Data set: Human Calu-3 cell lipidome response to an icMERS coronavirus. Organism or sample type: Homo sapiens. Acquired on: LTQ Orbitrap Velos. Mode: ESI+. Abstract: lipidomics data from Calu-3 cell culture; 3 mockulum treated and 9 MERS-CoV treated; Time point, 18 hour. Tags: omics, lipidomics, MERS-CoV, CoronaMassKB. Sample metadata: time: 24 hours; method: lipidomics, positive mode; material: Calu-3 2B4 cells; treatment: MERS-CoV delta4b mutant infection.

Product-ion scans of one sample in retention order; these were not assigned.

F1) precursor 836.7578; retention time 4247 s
ProductMz|Rel. Int.
523.572|8
535.625|5
537.584|93
549.598|37
551.589|12
563.609|100
565.559|24
577.573|67
591.574|31
605.616|2
819.846|14

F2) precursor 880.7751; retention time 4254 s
ProductMz|Rel. Int.
535.616|11
536.616|16
573.721|14
574.668|19
575.725|10
596.596|16
597.615|30
598.603|52
599.609|35
600.630|33
601.645|18
623.641|38
624.645|100
625.631|47
626.703|14
822.747|26
864.001|13
864.890|15

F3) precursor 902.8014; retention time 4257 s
ProductMz|Rel. Int.
552.569|5
553.551|3
577.617|13
578.600|23
579.592|22
600.595|5
601.618|15
602.600|30
603.584|36
604.593|11
605.597|11
627.566|6
628.596|22
629.598|31
631.604|4
867.818|15
884.863|11
885.804|100

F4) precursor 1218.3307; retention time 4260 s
ProductMz|Rel. Int.
609.049|74
609.769|100
610.530|56
611.581|2

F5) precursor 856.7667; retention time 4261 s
ProductMz|Rel. Int.
124.999|3
184.073|100
185.076|11
856.775|58

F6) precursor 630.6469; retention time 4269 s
ProductMz|Rel. Int.
306.315|2
321.299|12
322.307|3
349.331|1
377.362|10
378.370|3
615.628|2
630.650|100

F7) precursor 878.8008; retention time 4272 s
ProductMz|Rel. Int.
550.656|2
576.870|2
577.764|33
578.705|100
579.624|98
603.684|12
604.688|42
605.647|51
861.082|3
861.895|26

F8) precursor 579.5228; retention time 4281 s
ProductMz|Rel. Int.
123.126|9
135.096|14
136.107|7
137.140|12
149.160|9
151.150|9
165.152|9
239.281|55
240.266|41
247.302|22
248.299|23
265.322|100
266.299|98
267.284|15
313.361|16
314.348|18
321.371|15
322.369|20

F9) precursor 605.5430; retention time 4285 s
ProductMz|Rel. Int.
135.069|10
149.095|9
151.102|6
163.102|6
247.287|22
248.273|15
265.305|100
266.285|66
267.262|18
293.313|5
321.334|21
322.351|18
323.321|5
339.371|12
340.347|15
341.354|7
530.644|19
531.596|8

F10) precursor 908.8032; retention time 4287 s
ProductMz|Rel. Int.
311.297|3
563.681|72
597.636|3
599.647|3
603.694|5
604.686|3
609.617|10
623.678|8
624.969|7
625.692|75
626.627|34
627.640|9
628.658|3
649.666|3
651.666|31
652.688|3
891.876|33
908.797|100

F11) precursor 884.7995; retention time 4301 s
ProductMz|Rel. Int.
95.085|4
109.101|5
121.101|3
184.073|100
185.077|9
238.052|3
289.252|15
341.307|4
527.476|5
538.522|6
550.878|3
601.509|6
629.559|4
659.443|4
755.285|3
851.642|3
867.878|5
884.807|98

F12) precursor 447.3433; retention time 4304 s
ProductMz|Rel. Int.
85.052|25
99.051|21
141.045|79
148.936|8
289.077|100
307.170|35
429.385|5

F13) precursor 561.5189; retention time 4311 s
ProductMz|Rel. Int.
121.002|12
122.990|12
134.967|18
137.073|14
149.030|17
151.050|10
163.110|11
165.085|12
177.056|12
191.133|12
219.131|12
237.231|10
279.260|12
289.267|50
295.242|12
305.252|13
307.264|100
543.603|80

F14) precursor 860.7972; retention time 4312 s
ProductMz|Rel. Int.
95.085|2
109.100|2
124.999|7
184.073|100
185.076|23
186.077|6
267.267|10
323.330|6
842.918|2

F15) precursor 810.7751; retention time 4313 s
ProductMz|Rel. Int.
509.515|9
510.503|14
511.545|8
523.550|14
535.520|8
536.556|29
537.532|100
538.575|20
539.546|20
551.518|40
564.571|16
565.559|37
751.562|7
752.823|9
754.798|5
792.005|8
792.941|27
793.767|32

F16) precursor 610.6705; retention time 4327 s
ProductMz|Rel. Int.
591.880|100
592.884|4

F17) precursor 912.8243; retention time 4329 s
ProductMz|Rel. Int.
129.056|23
184.072|32
264.268|24
310.875|26
332.399|23
603.533|24
604.528|29
605.540|65
606.545|59
607.550|65
608.557|41
626.514|39
627.521|58
628.529|100
629.536|52
630.533|33
723.354|23
810.966|24

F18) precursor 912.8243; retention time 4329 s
ProductMz|Rel. Int.
563.599|37
565.636|19
566.625|46
567.620|41
613.609|14
625.581|8
626.592|26
627.587|38
628.604|19
629.575|18
630.643|5
639.626|10
653.602|10
654.616|17
655.609|25
894.071|4
895.142|14
895.858|100

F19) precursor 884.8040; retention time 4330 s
ProductMz|Rel. Int.
240.257|4
268.280|3
571.588|3
573.573|5
577.617|7
579.628|5
580.640|3
599.612|100
600.617|39
601.631|51
602.627|27
605.621|5
606.682|3
627.624|94
628.628|34
629.717|4
866.938|5
867.910|5

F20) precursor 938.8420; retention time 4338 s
ProductMz|Rel. Int.
563.602|6
589.630|5
591.648|46
592.652|17
593.640|15
611.591|6
637.638|3
639.646|15
651.625|5
652.617|7
653.629|10
654.616|2
655.613|3
665.650|3
679.617|4
681.654|3
921.845|100

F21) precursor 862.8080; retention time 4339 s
ProductMz|Rel. Int.
240.191|7
241.232|8
563.533|91
565.571|7
575.605|6
577.565|47
578.571|19
579.661|16
589.548|100
591.592|15
594.669|6
603.549|18
604.560|53
605.576|61
606.594|6
844.103|10
844.895|17
845.796|62

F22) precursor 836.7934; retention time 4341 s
ProductMz|Rel. Int.
523.555|2
535.459|2
537.522|32
549.529|6
551.536|15
563.521|100
564.476|2
565.525|11
577.625|14
578.643|4
579.537|9
591.547|6
777.671|2
818.557|10
819.739|36

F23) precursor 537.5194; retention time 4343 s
ProductMz|Rel. Int.
99.038|11
113.067|8
127.137|14
137.110|7
141.038|16
155.076|21
169.101|14
183.128|8
225.188|30
239.226|15
257.229|7
263.234|30
281.232|100
282.287|8
297.286|29
299.313|5
519.496|13
520.177|12

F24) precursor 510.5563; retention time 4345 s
ProductMz|Rel. Int.
275.972|4
339.380|4
350.867|4
356.387|47
357.391|100
368.881|3
452.973|14

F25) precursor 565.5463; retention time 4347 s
ProductMz|Rel. Int.
123.067|19
135.059|21
141.060|14
149.100|16
155.132|23
169.212|18
225.254|21
263.322|13
281.232|49
282.281|30
289.346|35
290.312|48
291.327|16
297.319|23
307.339|70
308.347|100
309.324|45
324.336|13

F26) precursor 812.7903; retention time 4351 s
ProductMz|Rel. Int.
109.101|25
138.071|17
147.123|17
184.073|100
284.031|22
305.320|20
430.326|21
451.467|19
539.502|22
586.804|17
592.222|17
757.416|17

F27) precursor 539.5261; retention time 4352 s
ProductMz|Rel. Int.
114.955|3
127.076|3
239.231|3
240.241|5
282.318|3
300.325|7
301.328|8
338.376|16
339.380|15
359.278|3
406.954|3
428.385|3
429.910|3
524.375|3
530.830|3
539.529|100

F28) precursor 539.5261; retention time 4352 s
ProductMz|Rel. Int.
300.356|90
301.367|100
338.408|7
521.454|2

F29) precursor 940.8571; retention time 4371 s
ProductMz|Rel. Int.
91.016|12
95.085|33
111.116|17
123.115|22
200.158|20
203.884|13
216.131|14
218.094|13
290.758|14
506.256|14
537.893|14
657.573|18
688.219|17
902.240|15
940.847|100

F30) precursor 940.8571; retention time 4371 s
ProductMz|Rel. Int.
565.651|3
591.668|37
593.715|11
594.693|24
595.721|21
613.642|3
626.652|3
627.685|4
639.659|5
641.723|13
653.671|7
654.677|6
655.669|9
657.710|3
667.713|5
681.688|2
683.703|4
923.907|100
